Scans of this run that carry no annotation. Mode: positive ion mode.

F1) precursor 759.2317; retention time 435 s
above 40% of base peak: 399.1156 435.0928 | 10-40%: 381.1073 400.1188 417.0826 421.2356 436.0963 437.0908 | below 10%: 105.0343 163.0762 197.0133 215.0253 301.0360 313.0528 319.0533 321.1451 365.1414 382.1089 418.0874 419.0783 422.2415 438.0946

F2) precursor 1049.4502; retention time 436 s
above 40% of base peak: 707.2988 708.3015 | 10-40%: 709.3016 725.3111 726.3119 | below 10%: 163.0762 585.2639 603.2704 604.2780 710.2999 727.3133

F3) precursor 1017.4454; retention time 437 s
above 40% of base peak: 675.2941 676.2982 | 10-40%: 677.2967 | below 10%: 163.0762 365.1394 497.0824 553.2569 678.3006 679.3597 693.3032

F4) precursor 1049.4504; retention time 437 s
above 40% of base peak: 707.2997 | 10-40%: 365.1375 708.3066 709.2985 725.3119 | below 10%: 163.0741 366.1337 371.1631 585.2651 603.2661 709.3965 726.3065

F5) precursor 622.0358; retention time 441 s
above 40% of base peak: 622.0356 | 10-40%: 540.0120 | below 10%: 289.9458 291.9413 321.2443 322.2462 331.9572 351.9636 353.9590 393.9744 395.9703 413.9809 415.9767 455.9925 457.9863 475.9988 477.9951 478.9910 541.0152 558.0209 559.0259

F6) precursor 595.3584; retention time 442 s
above 40% of base peak: 595.3560 | 10-40%: 593.3521 593.6805 | below 10%: 80.0551 89.0621 121.0657 133.0875 165.0904 166.0937 177.1125 205.0897 233.0733 247.2097 277.0993 291.2344 301.1425 321.2453 337.1995 363.1806 451.2381 495.2680 592.3618

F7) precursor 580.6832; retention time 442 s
above 40% of base peak: 580.6790 | 10-40%: 578.6727 579.0080 | below 10%: 89.0609 121.0667 133.0873 144.0740 146.0944 147.0821 149.0631 165.0935 166.0920 177.1125 233.0746 247.2088 251.0851 277.0984 291.2342 301.1478 337.2059 355.2206 363.1873 407.2130 451.2363 495.2630 569.3248 569.6517

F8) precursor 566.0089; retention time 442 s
above 40% of base peak: 563.9963 564.3308 566.0029 | below 10%: 89.0601 102.0700 121.0651 133.0878 147.0820 149.0618 166.0919 177.1146 207.0565 233.0691 243.1217 247.2096 251.0841 271.1494 277.1015 407.2118 408.2156 451.2385 495.2617 549.3329 556.6523

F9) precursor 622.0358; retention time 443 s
above 40% of base peak: 622.0358 | 10-40%: 540.0110 | below 10%: 289.9471 291.9403 321.2433 331.9556 351.9643 353.9588 393.9749 395.9699 413.9823 415.9767 455.9920 457.9869 475.9982 477.9937 478.9921 541.0153 558.0224 559.0244

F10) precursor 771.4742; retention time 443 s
above 40% of base peak: 771.4692 | below 10%: 87.0450 89.0614 102.0696 121.0646 124.0813 133.0878 144.0794 146.0949 147.0817 155.1009 165.0942 166.0918 177.1138 188.1081 210.1213 221.1381 247.2080 291.2356 292.2393 363.1846 407.2099 451.2370 495.2614 669.3846 768.4597 768.9609 769.4662

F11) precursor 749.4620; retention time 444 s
above 40% of base peak: 749.4562 | below 10%: 87.0459 89.0612 102.0688 121.0660 124.0832 133.0877 135.0812 144.0786 147.0813 165.0953 166.0943 177.1136 188.1070 209.1216 221.1403 232.1345 247.2088 248.2128 291.2339 292.2406 407.2083 451.2391 495.2623 539.2850 746.4475 746.9503 747.4622 747.9611

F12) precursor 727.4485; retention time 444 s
above 40% of base peak: 727.4429 | below 10%: 87.0444 89.0618 102.0683 121.0662 124.0820 133.0873 144.0780 146.0949 147.0814 155.0993 165.0927 166.0935 175.0981 177.1146 247.2090 248.2122 291.2339 365.1383 366.1424 407.2072 451.2367 495.2599 724.4346 724.9338 725.4412 725.9407

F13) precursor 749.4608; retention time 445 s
above 40% of base peak: 749.4568 | below 10%: 89.0617 93.0727 121.0652 133.0895 135.0846 144.0778 147.0785 149.0988 165.0903 166.0933 177.1162 188.1070 209.1192 221.1407 247.2098 291.2356 363.1909 407.2068 423.2017 437.1576 451.2367 495.2604 604.3483 625.3732 647.3678 647.8853 683.4175 683.9230 684.4166 735.4291 735.9297 746.4467 746.9507 747.4634 747.9523

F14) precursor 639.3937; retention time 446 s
above 40% of base peak: 639.3895 | below 10%: 89.0609 102.0695 121.0660 124.0816 133.0872 144.0783 149.0981 155.1026 165.0930 177.1143 247.2079 291.2348 365.1383 407.2079 451.2332 495.2630 636.3805 636.8828 637.3812 637.8930

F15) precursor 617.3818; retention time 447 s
above 40% of base peak: 617.3761 | below 10%: 89.0617 102.0684 121.0662 124.0809 133.0871 144.0784 147.0840 149.0975 155.1000 165.0918 166.0933 177.1143 247.2087 248.2132 287.9500 291.2352 301.1452 337.1097 351.9636 393.9750 407.2077 413.9832 415.9766 451.2342 455.9919 457.9850 476.0000 477.9922 540.0117 558.0209 614.3670 614.8687 615.3698 615.8741

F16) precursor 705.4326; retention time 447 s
above 40% of base peak: 705.4296 | 10-40%: 365.1404 | below 10%: 89.0628 121.0648 124.0801 133.0871 144.0768 146.0947 149.0985 177.1161 184.0747 247.2114 291.2360 366.1410 393.1731 407.2057 496.2737 605.5440 702.4195 702.9185 703.0740 703.4304

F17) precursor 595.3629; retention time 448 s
above 40% of base peak: 595.3608 | below 10%: 89.0609 102.0704 121.0662 122.0688 124.0818 133.0880 135.0798 144.0780 163.1126 165.0950 177.1140 247.2080 277.0986 287.1448 291.2327 375.1993 407.2118 451.2413 532.2928 552.3034 570.3392 570.8385 581.3309 592.3526 592.8521 593.3577 593.6858 593.8541

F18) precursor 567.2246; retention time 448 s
above 40% of base peak: 567.2249 | 10-40%: 347.1126 445.1876 | below 10%: 133.0862 144.0816 149.0607 233.0805 243.0998 247.2082 348.1155 387.1464 446.1938 447.1927 451.2315 564.3287

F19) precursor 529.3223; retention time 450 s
above 40% of base peak: 529.3212 | below 10%: 89.0596 133.0861 247.2079 251.0818 277.0963 504.3045 526.3165 526.8098 527.3109

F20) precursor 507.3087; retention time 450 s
above 40% of base peak: 507.3095 | 10-40%: 504.2973 504.7998 | below 10%: 121.0653 122.0637 133.0861 177.1150 247.2089 353.2037 354.2095 482.2539 505.2982

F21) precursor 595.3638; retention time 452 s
above 40% of base peak: 595.3632 | below 10%: 89.0589 121.0667 124.0780 133.0882 147.0812 149.0550 149.0983 165.0924 169.1622 177.1118 183.1407 188.1066 251.2412 279.2330 297.2427 298.2463 301.1436 319.2227 371.2124 552.3127 592.3538 592.8431 593.3530

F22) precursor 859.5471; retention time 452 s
above 40% of base peak: 859.5450

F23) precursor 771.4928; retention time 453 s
above 40% of base peak: 771.4938 | below 10%: 371.2144 768.5093 769.3630

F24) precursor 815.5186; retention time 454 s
above 40% of base peak: 815.5197 | below 10%: 184.0746 208.0020

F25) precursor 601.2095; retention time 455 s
above 40% of base peak: 601.2093 | 10-40%: 381.0985 | below 10%: 233.0811 234.0842 261.1118 305.1762 319.2268 365.1432 382.1069 409.1273 479.1750 480.1693 598.0227 598.3953

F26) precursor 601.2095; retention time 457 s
above 40% of base peak: 601.2086 | 10-40%: 233.0798 381.0974 | below 10%: 149.0614 163.0770 234.0858 261.1131 382.1009 383.1035 409.1296 479.1691 480.1763

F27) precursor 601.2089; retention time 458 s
above 40% of base peak: 601.2089 | 10-40%: 233.0801 381.0979 | below 10%: 105.0358 163.0773 234.0831 261.1126 382.1013 383.1024 479.1711 480.1740

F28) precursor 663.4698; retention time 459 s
above 40% of base peak: 663.4693 | 10-40%: 365.1392 661.4540 | below 10%: 261.1117 319.2243 366.1421 491.2831 661.4074 661.9021

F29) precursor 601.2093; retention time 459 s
above 40% of base peak: 601.2089 | 10-40%: 233.0806 381.0979 479.1718 | below 10%: 105.0350 149.0607 163.0766 171.0436 234.0832 261.1102 382.1016 383.1035 409.1268 421.1273 422.1339 480.1743 481.1777

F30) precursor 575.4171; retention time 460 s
above 40% of base peak: 575.4180 | 10-40%: 149.0602 163.0774 573.4014 | below 10%: 105.0343 133.0879 150.0634 164.0770 193.0869 337.1079 573.8489

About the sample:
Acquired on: maXis
Study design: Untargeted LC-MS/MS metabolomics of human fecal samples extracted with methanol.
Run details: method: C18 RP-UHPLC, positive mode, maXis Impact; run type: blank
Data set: DDW fecal samples
Tags: human, fecal
